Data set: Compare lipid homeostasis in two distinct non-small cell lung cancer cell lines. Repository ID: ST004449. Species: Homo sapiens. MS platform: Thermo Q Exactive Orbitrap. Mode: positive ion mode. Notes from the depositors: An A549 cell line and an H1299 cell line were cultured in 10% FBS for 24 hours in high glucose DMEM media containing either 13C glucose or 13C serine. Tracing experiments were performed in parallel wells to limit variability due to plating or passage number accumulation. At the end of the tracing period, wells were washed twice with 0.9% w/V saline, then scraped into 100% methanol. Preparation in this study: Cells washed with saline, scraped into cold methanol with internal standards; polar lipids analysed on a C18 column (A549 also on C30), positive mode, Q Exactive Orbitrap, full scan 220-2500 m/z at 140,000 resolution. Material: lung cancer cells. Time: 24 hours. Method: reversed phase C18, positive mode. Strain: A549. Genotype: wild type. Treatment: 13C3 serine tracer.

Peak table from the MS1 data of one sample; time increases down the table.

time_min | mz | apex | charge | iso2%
12.58 | 907.574 | 3.0e5 | - | -
12.59 | 916.601 | 1.2e6 | - | -
12.59 | 892.556 | 9.5e5 | - | -
12.59 | 572.487 | 8.9e5 | 1 | -
12.59 | 840.586 | 7.9e5 | - | -
12.59 | 846.637 | 7.4e5 | - | -
12.59 | 904.599 | 5.5e5 | - | -
12.59 | 844.578 | 5.1e5 | - | -
12.59 | 859.661 | 4.7e5 | 1 | -
12.59 | 1478.086 | 4.2e5 | 1 | -
12.59 | 835.666 | 3.6e5 | - | -
12.59 | 830.565 | 2.9e5 | - | -
12.59 | 874.786 | 2.7e5 | - | -
12.61 | 500.438 | 5.9e5 | - | -
12.61 | 508.282 | 5.8e5 | - | -
12.61 | 706.537 | 4.9e5 | - | -
12.61 | 1110.702 | 4.7e5 | 1 | -
12.61 | 902.526 | 4.2e5 | - | -
12.61 | 1544.128 | 4.0e5 | - | -
12.61 | 783.724 | 3.8e5 | - | -
12.61 | 304.299 | 3.5e5 | - | -
12.61 | 982.257 | 3.4e5 | - | -
12.62 | 635.540 | 1.3e6 | 1 | -
12.62 | 871.663 | 8.4e5 | 1 | -
12.62 | 880.555 | 4.7e5 | - | -
12.62 | 1553.107 | 4.7e5 | - | -
12.62 | 804.629 | 4.7e5 | - | -
12.62 | 1570.114 | 4.6e5 | - | -
12.62 | 657.595 | 4.1e5 | - | -
12.62 | 1056.963 | 4.1e5 | - | -
12.62 | 1568.103 | 3.7e5 | - | -
12.63 | 817.553 | 2.1e6 | - | -
12.63 | 772.525 | 2.0e6 | 1 | -
12.63 | 912.646 | 1.4e6 | 1 | -
12.63 | 587.539 | 1.3e6 | 1 | -
12.63 | 917.604 | 7.7e5 | - | -
12.63 | 1156.768 | 6.0e5 | 1 | 67
12.63 | 757.585 | 5.1e5 | - | -
12.63 | 390.276 | 4.9e5 | - | -
12.63 | 1134.785 | 4.3e5 | 1 | -
12.63 | 284.294 | 3.1e5 | - | -
12.63 | 512.399 | 3.1e5 | - | -
12.63 | 344.983 | 2.0e5 | - | -
12.65 | 742.535 | 2.4e6 | 1 | -
12.65 | 818.558 | 2.3e6 | 1 | -
12.65 | 734.604 | 2.0e6 | 1 | -
12.65 | 842.540 | 1.5e6 | 1 | 43
12.65 | 499.435 | 1.4e6 | - | -
12.65 | 548.539 | 1.4e6 | 1 | -
12.65 | 579.534 | 1.3e6 | 1 | -
12.65 | 1534.115 | 6.5e5 | 1 | -
12.65 | 531.462 | 5.2e5 | - | -
12.65 | 653.549 | 4.7e5 | - | -
12.65 | 550.547 | 4.4e5 | - | -
12.65 | 870.598 | 4.2e5 | - | -
12.65 | 371.315 | 4.0e5 | - | -
12.65 | 476.402 | 3.4e5 | - | -
12.66 | 866.586 | 2.8e6 | 1 | 15
12.66 | 790.561 | 1.8e6 | - | -
12.66 | 821.652 | 1.4e6 | - | -
12.66 | 1481.110 | 8.9e5 | - | -
12.66 | 948.587 | 6.2e5 | - | -
12.66 | 693.612 | 5.2e5 | 1 | -
12.67 | 1558.115 | 9.1e5 | 1 | 91
12.67 | 851.635 | 7.6e5 | - | -
12.67 | 492.425 | 7.0e5 | - | -
12.67 | 1546.120 | 6.8e5 | - | -
12.67 | 1525.194 | 6.6e5 | - | -
12.67 | 1126.697 | 5.8e5 | - | -
12.67 | 433.298 | 4.0e5 | - | -
12.67 | 303.216 | 3.1e5 | - | -
12.67 | 329.193 | 2.6e5 | - | -
12.69 | 392.292 | 2.0e6 | 1 | -
12.69 | 1536.135 | 1.9e6 | 1 | 66
12.69 | 1514.150 | 1.6e6 | 1 | 52
12.69 | 361.273 | 1.6e6 | 1 | -
12.69 | 473.398 | 1.0e6 | 1 | -
12.69 | 757.575 | 9.6e5 | - | -
12.69 | 1548.066 | 8.7e5 | 1 | 88
12.69 | 951.810 | 7.0e5 | 1 | -
12.69 | 1502.089 | 5.3e5 | 1 | -
12.69 | 731.494 | 4.5e5 | - | -
12.69 | 294.315 | 4.3e5 | - | -
12.69 | 381.078 | 2.1e5 | - | -
12.70 | 790.510 | 2.8e6 | 1 | -
12.70 | 484.281 | 2.7e6 | 1 | -
12.70 | 816.587 | 2.6e6 | 1 | -
12.70 | 607.389 | 2.2e6 | 1 | -
12.70 | 878.523 | 1.4e6 | 1 | -
12.70 | 721.506 | 1.2e6 | - | -
12.70 | 1480.109 | 1.1e6 | - | -
12.70 | 809.639 | 1.0e6 | 1 | -
12.70 | 327.077 | 7.8e5 | - | -
12.70 | 690.541 | 6.7e5 | - | -
12.70 | 854.480 | 5.8e5 | - | -
12.70 | 495.265 | 4.7e5 | - | -
12.70 | 637.555 | 3.8e5 | - | -
12.70 | 365.302 | 3.6e5 | - | -
12.70 | 227.226 | 3.1e5 | - | -
12.72 | 735.659 | 2.3e6 | 1 | -
12.72 | 563.463 | 1.8e6 | 1 | -
12.72 | 680.479 | 1.6e6 | 1 | -
12.72 | 558.508 | 1.3e6 | 1 | -
12.72 | 767.439 | 1.3e6 | - | -
12.72 | 1482.118 | 8.6e5 | 1 | -
12.72 | 701.407 | 8.4e5 | - | -
12.72 | 708.511 | 7.3e5 | - | -
12.72 | 502.292 | 6.0e5 | - | -
12.72 | 209.011 | 4.8e5 | - | -
12.72 | 360.149 | 3.2e5 | - | -
12.72 | 551.328 | 2.6e5 | - | -
12.73 | 313.273 | 1.4e6 | - | -
12.73 | 910.630 | 1.2e6 | 1 | -
12.73 | 842.604 | 1.2e6 | - | -
12.73 | 285.242 | 1.0e6 | - | -
12.73 | 696.650 | 5.7e5 | - | -
12.73 | 876.605 | 3.8e5 | - | -
12.73 | 769.674 | 3.6e5 | - | -
12.73 | 301.140 | 3.1e5 | - | -
12.74 | 471.404 | 1.2e6 | - | -
12.74 | 814.531 | 1.2e6 | - | -
12.74 | 1544.099 | 8.2e5 | 1 | -
12.74 | 844.613 | 5.6e5 | - | -
12.74 | 667.617 | 4.6e5 | - | -
12.76 | 629.550 | 2.4e6 | 1 | -
12.76 | 1498.118 | 2.1e6 | 1 | 81
12.76 | 1522.112 | 1.8e6 | 1 | 56
12.76 | 681.650 | 1.3e6 | 1 | -
12.76 | 1520.104 | 1.0e6 | 1 | -
12.77 | 515.412 | 9.7e5 | - | -
12.77 | 1562.144 | 9.0e5 | 1 | 99
12.77 | 1540.162 | 8.2e5 | 1 | -
12.77 | 1582.164 | 5.4e5 | - | -
12.78 | 819.605 | 2.1e6 | - | -
12.78 | 613.551 | 1.2e6 | - | -
12.78 | 1525.135 | 1.0e6 | - | -
12.78 | 1538.104 | 9.1e5 | 1 | -
12.78 | 299.079 | 8.3e5 | - | -
12.78 | 323.330 | 5.5e5 | - | -
12.78 | 805.620 | 4.8e5 | - | -
12.78 | 537.394 | 4.5e5 | - | -
12.80 | 1534.176 | 2.5e6 | 1 | 85
12.80 | 1514.113 | 2.2e6 | 1 | 99
12.80 | 784.524 | 1.7e6 | 1 | 27
12.80 | 680.339 | 8.9e5 | - | -
12.80 | 1547.120 | 6.3e5 | - | -
12.80 | 639.591 | 5.6e5 | - | -
12.80 | 683.609 | 5.5e5 | - | -
12.80 | 666.657 | 3.7e5 | - | -
12.81 | 784.325 | 2.3e6 | - | -
12.81 | 850.629 | 1.1e6 | - | -
12.81 | 872.534 | 6.4e5 | - | -
12.81 | 340.004 | 6.0e5 | - | -
12.81 | 237.079 | 3.0e5 | - | -
12.82 | 1578.138 | 1.7e6 | 1 | 94
12.82 | 974.603 | 1.4e6 | 1 | -
12.82 | 778.653 | 9.2e5 | - | -
12.82 | 1526.140 | 8.6e5 | - | -
12.82 | 878.586 | 8.1e5 | - | -
12.82 | 256.300 | 6.5e5 | - | -
12.82 | 200.885 | 5.8e5 | - | -
12.82 | 621.629 | 5.7e5 | - | -
12.82 | 472.406 | 5.3e5 | - | -
12.82 | 1536.095 | 5.0e5 | - | -
12.82 | 227.022 | 2.6e5 | - | -
12.84 | 801.560 | 2.7e6 | - | -
12.84 | 1598.206 | 2.7e6 | 1 | 54
12.84 | 861.702 | 1.6e6 | 1 | -
12.84 | 1204.403 | 1.2e6 | 2 | -
12.84 | 655.564 | 8.1e5 | - | -
12.84 | 413.784 | 6.1e5 | - | -
12.84 | 200.242 | 3.6e5 | - | -
12.84 | 226.042 | 2.7e5 | - | -
12.85 | 339.288 | 7.5e5 | - | -
12.86 | 758.605 | 2.7e6 | 1 | -
12.86 | 738.540 | 2.3e6 | 1 | -
12.86 | 849.626 | 1.1e6 | - | -
12.86 | 801.066 | 1.0e6 | - | -
12.86 | 841.640 | 1.0e6 | - | -
12.86 | 1006.857 | 4.2e5 | - | -
12.86 | 787.521 | 4.2e5 | - | -
12.86 | 738.588 | 3.2e5 | - | -
12.88 | 1152.713 | 1.2e6 | 1 | -
12.88 | 663.578 | 8.7e5 | 1 | -
12.88 | 843.583 | 5.9e5 | - | -
12.88 | 669.334 | 5.3e5 | - | -
12.88 | 285.242 | 4.6e5 | - | -
12.88 | 1583.176 | 4.1e5 | - | -
12.89 | 783.636 | 1.1e6 | - | -
12.89 | 311.257 | 9.8e5 | - | -
12.89 | 840.551 | 6.0e5 | - | -
12.89 | 951.809 | 5.3e5 | 1 | -
12.89 | 567.498 | 4.3e5 | - | -
12.89 | 338.341 | 3.8e5 | - | -
12.91 | 895.575 | 2.6e6 | 1 | 26
12.91 | 631.565 | 1.4e6 | 1 | -
12.91 | 700.646 | 5.9e5 | - | -
12.91 | 307.211 | 3.0e5 | - | -
12.91 | 869.600 | 2.5e5 | - | -
12.92 | 816.553 | 2.2e6 | 1 | -
